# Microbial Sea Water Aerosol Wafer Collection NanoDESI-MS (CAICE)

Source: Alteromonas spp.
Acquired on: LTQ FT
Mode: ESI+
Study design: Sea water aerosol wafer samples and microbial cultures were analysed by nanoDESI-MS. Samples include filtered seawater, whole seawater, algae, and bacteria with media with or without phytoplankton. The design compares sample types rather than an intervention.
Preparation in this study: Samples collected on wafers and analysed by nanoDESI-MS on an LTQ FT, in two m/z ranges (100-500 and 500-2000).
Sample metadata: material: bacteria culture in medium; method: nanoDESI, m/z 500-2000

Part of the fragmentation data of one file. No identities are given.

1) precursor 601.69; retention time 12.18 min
strong (>30%): 415.26 543.52 583.37
medium (5-30%): 513.45 541.46 544.50 555.45 556.41 582.50 584.50
weak (<5%): 557.45

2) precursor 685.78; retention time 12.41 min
strong (>30%): 549.15 549.83 597.48 598.61 667.32 668.45
medium (5-30%): 231.87 254.04 275.94 277.04 358.17 374.23 380.21 380.81 385.18 428.86 505.41 530.95 535.28 556.18 557.19 599.41 600.40 617.10 622.09 624.68 626.62 627.47 628.68 639.46 640.56 653.22 653.75 664.38 666.41 669.23

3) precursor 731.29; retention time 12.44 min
strong (>30%): 663.33
medium (5-30%): 671.50 673.55 711.71 712.35 713.51 714.46
weak (<5%): 607.50 642.55 669.64 670.55 672.51 685.56 699.54

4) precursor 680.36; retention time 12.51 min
strong (>30%): 663.32
medium (5-30%): 621.49 661.50 662.37
weak (<5%): 545.45 591.45 617.45 622.45

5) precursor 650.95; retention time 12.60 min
strong (>30%): 481.34 593.38 631.52
medium (5-30%): 343.27 482.33 589.46 591.51 603.55 605.59 619.46 632.51 633.45

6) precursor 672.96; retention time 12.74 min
strong (>30%): 613.53 615.61 627.52 653.59 654.52 655.54
medium (5-30%): 583.41 611.53 614.60 656.50
weak (<5%): 367.36

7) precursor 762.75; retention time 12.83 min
strong (>30%): 663.23
medium (5-30%): 607.33
weak (<5%): 701.50 703.68 743.64

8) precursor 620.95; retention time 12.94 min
strong (>30%): 559.51 561.47 563.47 601.52 603.34
medium (5-30%): 447.41 487.45 499.37 531.44 533.41 545.41 575.55 602.41
weak (<5%): 505.36 532.55 560.45 562.45

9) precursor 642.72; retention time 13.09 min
strong (>30%): 583.40 585.52 623.46 624.40 625.43
medium (5-30%): 595.41 597.64 607.45 611.50

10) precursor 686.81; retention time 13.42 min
strong (>30%): 625.45 627.64 629.60 668.28 669.65
medium (5-30%): 311.23 357.32 377.22 380.44 459.64 472.95 512.33 571.64 579.45 597.29 603.05 611.41 622.87 628.59 639.50 641.63 642.50 655.29 655.96 667.47 670.51 671.69
weak (<5%): 225.18 319.09 381.45 413.55 429.18 522.91 528.00 556.82 654.64

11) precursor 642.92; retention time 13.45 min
strong (>30%): 583.58 585.52 597.54 623.49 624.47 625.48
medium (5-30%): 555.41 581.55 599.50 611.41

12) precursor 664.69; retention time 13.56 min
strong (>30%): 607.25 608.29
medium (5-30%): 551.25 552.34
weak (<5%): 495.36 603.53 605.56 645.49 647.39
